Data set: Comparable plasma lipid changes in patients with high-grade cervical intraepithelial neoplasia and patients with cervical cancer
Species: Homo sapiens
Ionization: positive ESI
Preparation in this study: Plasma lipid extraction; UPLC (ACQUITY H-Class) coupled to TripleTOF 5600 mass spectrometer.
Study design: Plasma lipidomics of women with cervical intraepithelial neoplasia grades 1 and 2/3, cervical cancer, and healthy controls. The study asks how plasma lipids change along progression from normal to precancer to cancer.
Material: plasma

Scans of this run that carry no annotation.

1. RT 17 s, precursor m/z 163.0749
mz,intensity
57.0789,41
89.0562,59
89.0642,59
101.0965,41
102.9646,82
107.0677,82
107.0736,100
163.0739,100

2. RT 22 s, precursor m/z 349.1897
mz,intensity
332.0114,13
349.1885,100
349.1938,63

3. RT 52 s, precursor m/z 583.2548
mz,intensity
284.1114,4
299.1322,38
299.1444,15
299.1615,8
389.2584,4
441.0785,4
583.2463,65
583.2565,100

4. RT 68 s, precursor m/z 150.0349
mz,intensity
66.0447,14
74.0639,14
93.0330,14
94.0332,28
105.0308,14
108.0774,14
122.0272,14
122.0334,44
122.0366,28
131.9396,14
150.0353,100

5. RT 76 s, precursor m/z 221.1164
mz,intensity
57.0757,4
137.0599,7
161.0970,7
165.0500,15
193.1156,7
203.1079,4
221.1131,100

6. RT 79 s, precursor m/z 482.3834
mz,intensity
133.0863,16
283.1723,33
447.3422,33
465.3299,33
465.3543,84
465.3726,84
482.3835,84
482.3897,100

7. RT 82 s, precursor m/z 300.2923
mz,intensity
89.0563,5
133.0832,11
180.9767,11
214.9633,11
240.9810,11
255.9839,11
283.1726,100
283.1797,78
283.1845,33
283.2629,5
284.0387,5
284.3317,5
284.9323,5
300.2927,11

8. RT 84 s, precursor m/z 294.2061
mz,intensity
161.0992,28
203.1044,28
203.1085,46
221.1095,73
221.1158,100
221.1263,37
277.1706,18
277.1847,63
277.9191,9
279.9296,9

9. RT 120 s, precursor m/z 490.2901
mz,intensity
59.0610,5
59.0697,5
324.1981,5
372.3016,5
399.7744,5
401.9440,5
405.1314,5
405.1570,5
405.9110,5
425.1081,5
429.2050,5
431.2154,11
490.2910,100

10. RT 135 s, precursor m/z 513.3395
mz,intensity
105.1060,5
126.0888,5
389.8700,5
428.8569,5
428.9037,5
431.1656,5
439.8638,5
442.3772,5
451.8477,5
451.8897,5
453.1701,5
496.4139,10
513.3344,100
513.3408,63

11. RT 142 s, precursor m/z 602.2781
mz,intensity
520.3415,100
520.3480,66
544.3328,45
544.3427,77
544.3492,66
602.2786,55
602.2856,67

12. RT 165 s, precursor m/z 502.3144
mz,intensity
133.1030,10
189.1141,15
337.2047,21
485.2685,37
485.2778,73
485.2871,100
485.2934,63
485.3027,53
502.3098,47
502.3161,63

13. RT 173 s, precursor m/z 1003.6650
mz,intensity
104.1106,5
991.6731,19
992.6655,14
993.6807,19
1003.6644,57
1003.6733,100

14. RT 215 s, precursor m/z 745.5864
mz,intensity
514.2695,5
519.5924,5
559.9109,5
597.8397,5
621.8860,5
639.7672,5
641.3800,5
641.4551,5
659.0512,5
683.8470,5
684.1019,5
745.5791,95
745.5868,100
745.5945,67

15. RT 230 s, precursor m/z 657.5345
mz,intensity
59.0883,5
140.0488,5
553.8335,5
559.9986,5
569.8817,5
572.3466,5
582.8185,5
595.3591,5
595.7970,5
595.8625,5
613.8513,10
640.4937,10
657.5258,100
657.5330,80

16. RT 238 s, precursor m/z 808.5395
mz,intensity
546.3404,28
546.3470,55
546.3536,50
546.3602,55
547.3481,22
748.3360,11
749.2948,11
808.5392,100

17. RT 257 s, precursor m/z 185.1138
mz,intensity
57.0703,4
84.0809,14
144.0579,9
157.0997,9
170.0905,9
185.1147,100

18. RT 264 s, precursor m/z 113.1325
mz,intensity
57.0364,50
59.0656,50
69.0393,100
70.0692,50
70.0739,50
71.0316,50
85.0049,50
103.0007,50

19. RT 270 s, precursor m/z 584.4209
mz,intensity
148.1206,5
286.1830,10
566.4224,5
566.9101,5
567.4283,5
584.4187,63
584.4290,100

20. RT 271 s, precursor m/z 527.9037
mz,intensity
483.9058,6
519.3840,16
519.3904,19
519.4033,9
527.9033,100

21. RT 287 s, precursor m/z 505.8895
mz,intensity
71.0876,5
155.1758,9
362.7248,9
371.2452,9
488.8662,9
497.3656,14
497.3782,38
497.3877,33
497.8667,9
497.8983,5
499.7474,5
504.3061,5
505.8842,100
505.8938,100

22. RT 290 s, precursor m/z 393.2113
mz,intensity
113.1371,24
149.0217,87
149.0286,74
150.0220,87
150.0289,74
151.0274,62
167.0351,38
280.1685,38
281.1627,38
393.2092,100
393.2148,62

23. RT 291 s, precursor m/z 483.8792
mz,intensity
89.0684,5
340.2051,10
340.7109,10
467.3198,10
475.3534,25
475.3626,20
475.3749,15
480.7966,5
483.8748,100
483.8842,55

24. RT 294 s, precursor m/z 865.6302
mz,intensity
314.1750,7
803.7466,7
817.6536,15
865.6186,100
865.6310,69

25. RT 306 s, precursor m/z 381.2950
mz,intensity
59.0654,4
84.0876,4
102.1321,13
235.2039,4
237.0536,4
237.1733,4
252.0859,4
252.1038,4
258.0293,4
276.9424,4
277.0788,4
381.2953,100

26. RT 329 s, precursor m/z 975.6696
mz,intensity
853.8026,6
975.6627,100
975.6715,74

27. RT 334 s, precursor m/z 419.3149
mz,intensity
57.0757,5
127.1445,15
149.0196,10
275.1556,20
275.1650,15
293.1736,10
419.3138,100
419.3195,55

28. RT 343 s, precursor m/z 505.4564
mz,intensity
59.0589,16
496.8556,16
496.8682,41
505.4493,100
505.4588,91

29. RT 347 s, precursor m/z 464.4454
mz,intensity
74.0943,17
447.1119,22
447.1269,22
447.3569,17
447.3868,39
447.3958,95
447.4048,100
447.4107,78
464.4432,50

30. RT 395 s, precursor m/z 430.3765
mz,intensity
59.0632,5
60.0620,5
186.1198,5
186.1313,5
204.9223,5
244.0942,5
430.3711,100

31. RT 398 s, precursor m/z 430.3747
mz,intensity
59.0708,4
166.0918,12
285.8389,4
430.3738,100

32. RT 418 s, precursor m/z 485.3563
mz,intensity
59.0600,39
441.8400,20
485.3612,100

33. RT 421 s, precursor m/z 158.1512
mz,intensity
98.9753,100
98.9781,66
98.9837,18
158.1552,10

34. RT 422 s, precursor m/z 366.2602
mz,intensity
88.1109,69
88.1135,100
88.1175,43
279.1004,7
366.2587,73

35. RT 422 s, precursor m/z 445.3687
mz,intensity
59.0633,28
147.0361,18
341.0161,28
428.3752,37
429.0860,28
445.3668,100

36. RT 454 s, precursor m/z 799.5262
mz,intensity
59.0589,2
723.5498,5
799.5256,100

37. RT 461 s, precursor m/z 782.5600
mz,intensity
782.3715,7
782.4664,11
782.4901,22
782.5059,15
782.5138,30
782.5454,63
782.5533,100
782.5651,92
782.5770,48
782.5967,37
782.7035,4
782.7786,4

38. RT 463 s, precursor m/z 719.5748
mz,intensity
164.9864,6
184.0685,18
719.5682,94
719.5757,100

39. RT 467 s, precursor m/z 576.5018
mz,intensity
59.0644,3
514.7834,3
515.1232,3
516.4549,3
516.7696,3
518.3382,3
532.8754,3
576.4952,66
576.5054,100

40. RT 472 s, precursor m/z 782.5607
mz,intensity
184.0671,4
721.8381,4
722.2823,4
722.7988,4
723.2167,4
730.6793,4
738.8331,4
782.5512,61
782.5630,100
782.5709,48

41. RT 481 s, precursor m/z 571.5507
mz,intensity
562.9110,6
571.5456,71
571.5524,100

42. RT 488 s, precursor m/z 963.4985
mz,intensity
919.5410,13
942.0157,13
963.4896,86
963.5027,100

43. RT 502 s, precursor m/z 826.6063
mz,intensity
768.5225,29
768.5303,41
768.5421,70
768.5499,59
768.5577,63
768.5656,81
768.5734,48
826.6057,100

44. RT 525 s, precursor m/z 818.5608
mz,intensity
806.5361,13
806.5762,15
807.5475,15
807.5556,20
807.5717,20
808.5757,23
808.5999,18
818.5540,100
818.5621,82

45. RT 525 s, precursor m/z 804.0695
mz,intensity
224.0667,100
313.1789,100
696.7083,100
745.5433,100
746.5582,100
751.3683,100
778.5575,100
779.5355,100
783.5762,100
787.4609,100

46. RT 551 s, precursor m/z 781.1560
mz,intensity
478.3329,50
640.5535,50
723.5112,100
758.5744,50
760.6227,100

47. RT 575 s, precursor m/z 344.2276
mz,intensity
133.0816,10
164.0788,10
177.1067,10
283.1721,10
327.0715,16
327.0766,37
327.0843,21
327.1839,16
327.1890,37
327.1992,69
327.2095,31
327.2197,16
344.2241,100
344.2294,63

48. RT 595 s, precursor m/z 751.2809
mz,intensity
104.1093,50
647.0593,50
693.5566,100

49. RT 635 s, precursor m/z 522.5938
mz,intensity
83.0880,4
88.1084,4
102.1280,4
261.1934,4
352.1917,4
355.0399,4
382.8715,4
419.0039,4
439.3038,4
445.2077,4
464.3517,4
478.9632,4
522.5916,100
522.5981,62

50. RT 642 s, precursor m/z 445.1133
mz,intensity
59.0600,44
341.0175,44
428.3823,44
429.0815,58
445.1146,100

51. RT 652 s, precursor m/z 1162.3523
mz,intensity
782.5319,8
782.5596,8
1162.3367,52
1162.3463,48
1162.3560,100

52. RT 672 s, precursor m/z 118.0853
mz,intensity
58.0676,9
58.0751,9
59.0200,4
59.0612,4
59.0732,4
59.0808,4
72.0798,9
72.0858,9
86.0948,18
86.0987,31
86.1118,4
100.1089,9
101.1237,9
118.0861,100

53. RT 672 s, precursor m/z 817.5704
mz,intensity
759.5781,12
759.6287,16
817.5627,100
817.5748,92

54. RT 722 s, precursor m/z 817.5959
mz,intensity
538.3891,5
757.6346,5
757.7513,5
765.7101,5
766.4179,5
773.7223,5
795.6321,10
817.5933,100
817.6013,45

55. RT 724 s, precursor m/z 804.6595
mz,intensity
746.5857,74
746.5934,68
746.6050,100
746.6127,95
746.6243,69
804.6585,71
804.6705,64

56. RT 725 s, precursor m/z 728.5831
mz,intensity
133.0963,5
265.1655,5
666.7665,5
667.1825,5
668.1682,5
668.7527,5
668.9464,5
728.5745,89
728.5897,100

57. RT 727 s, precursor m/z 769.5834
mz,intensity
59.0664,4
747.6016,11
769.5799,100

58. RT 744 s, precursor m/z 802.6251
mz,intensity
184.0799,4
742.8562,4
744.6132,4
749.9277,4
752.5378,12
802.6187,96
802.6307,100

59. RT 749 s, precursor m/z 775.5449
mz,intensity
277.1596,2
754.5530,4
775.5344,100
775.5462,88

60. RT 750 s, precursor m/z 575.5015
mz,intensity
59.0631,11
575.5026,100

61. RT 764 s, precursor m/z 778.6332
mz,intensity
602.5175,11
778.6310,100
778.6389,49

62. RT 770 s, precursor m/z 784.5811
mz,intensity
102.1304,5
762.5906,11
784.5808,100

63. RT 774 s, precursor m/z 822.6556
mz,intensity
763.6203,11
764.5850,17
764.5928,17
764.6123,36
764.6201,17
811.6658,17
822.6515,100
822.6596,76
822.6677,70

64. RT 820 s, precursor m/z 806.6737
mz,intensity
665.5771,16
806.6673,83
806.6794,100

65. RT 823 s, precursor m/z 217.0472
mz,intensity
98.9740,10
98.9782,13
158.0113,100
158.0148,58
175.9820,6
175.9876,10
199.0329,6
217.0457,48

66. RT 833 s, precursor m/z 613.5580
mz,intensity
314.2765,15
578.5092,43
578.5160,67
578.5262,37
578.5432,18
596.5120,15
613.5512,79
613.5617,100

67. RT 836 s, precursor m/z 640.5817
mz,intensity
340.2950,12
605.5288,31
605.5427,43
605.5496,37
622.6036,19
640.5809,100

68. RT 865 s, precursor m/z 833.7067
mz,intensity
824.6998,6
833.7034,84
833.7115,100

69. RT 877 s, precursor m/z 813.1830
mz,intensity
184.0704,24
632.6315,49
794.6892,49
795.6893,100
795.7012,100

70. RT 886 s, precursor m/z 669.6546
mz,intensity
59.0620,7
626.2088,7
651.6644,11
669.6476,78
669.6622,100

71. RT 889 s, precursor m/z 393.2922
mz,intensity
149.0194,28
149.0246,28
150.0249,46
150.0284,28
168.0403,28
393.2890,82
393.2946,100

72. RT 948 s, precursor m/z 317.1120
mz,intensity
69.0051,5
256.9630,9
300.2944,9
317.1139,100

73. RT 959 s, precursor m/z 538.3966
mz,intensity
505.1019,20
521.1101,15
538.3937,100

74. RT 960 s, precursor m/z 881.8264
mz,intensity
881.6068,22
881.7158,18
881.7326,33
881.7410,33
881.7536,36
881.7620,29
881.7787,59
881.7955,33
881.8081,86
881.8207,100
881.8291,87
881.8375,72
881.8459,91
881.8627,45

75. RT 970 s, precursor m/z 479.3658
mz,intensity
88.1067,13
88.1120,65
88.1160,85
89.1135,20
479.3650,66
479.3712,100

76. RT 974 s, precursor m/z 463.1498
mz,intensity
59.0631,16
179.0240,21
342.0155,16
430.0955,47
446.1057,31
446.1146,79
446.1206,74
446.1266,74
463.1470,100

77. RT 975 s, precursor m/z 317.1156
mz,intensity
256.9654,9
300.2896,9
317.1165,100

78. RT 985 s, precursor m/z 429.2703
mz,intensity
59.0611,100

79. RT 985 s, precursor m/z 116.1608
mz,intensity
72.0810,7
74.0981,100

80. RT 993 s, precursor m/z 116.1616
mz,intensity
72.0808,5
74.0980,100

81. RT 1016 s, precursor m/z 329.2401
mz,intensity
98.9838,25
174.9863,41
176.9843,25
250.9985,33
252.9969,41
329.2368,83
329.2444,100

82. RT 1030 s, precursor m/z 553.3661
mz,intensity
493.2300,11
495.3315,8
536.4712,8
553.3672,100
553.3739,69

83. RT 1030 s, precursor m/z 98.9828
mz,intensity
54.9829,7
54.9881,23
54.9934,23
55.0039,7
58.0642,7
58.0685,15
58.0728,15
58.0803,7
58.8875,7
80.9839,16
98.9797,100
98.9825,61
98.9853,39

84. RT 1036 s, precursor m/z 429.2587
mz,intensity
59.0665,22
59.0709,11
173.0314,11
429.2582,100

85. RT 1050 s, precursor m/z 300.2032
mz,intensity
59.0588,4
89.0601,8
133.0845,8
133.0878,15
177.1082,8
242.0453,8
283.1623,27
283.1671,50
283.1742,100
283.1813,38
284.8075,4
286.9145,4
300.1989,50
300.2062,42

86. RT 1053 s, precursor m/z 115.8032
mz,intensity
72.0843,5
74.0991,100

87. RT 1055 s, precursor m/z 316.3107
mz,intensity
59.0621,9
102.1247,9
271.9981,9
272.0424,9
299.2524,9
299.2817,37
299.2915,50
299.2964,54
299.3110,18
316.3094,100

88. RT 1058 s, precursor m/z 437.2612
mz,intensity
88.1094,14
181.0182,21
377.1180,21
377.1838,21
377.2030,28
437.2658,100

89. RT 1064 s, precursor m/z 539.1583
mz,intensity
495.2971,21
539.1550,100
539.1649,79

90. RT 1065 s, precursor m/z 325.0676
mz,intensity
292.0785,10
325.0688,100

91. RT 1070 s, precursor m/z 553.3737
mz,intensity
59.0642,4
372.1222,9
553.3682,64
553.3781,100
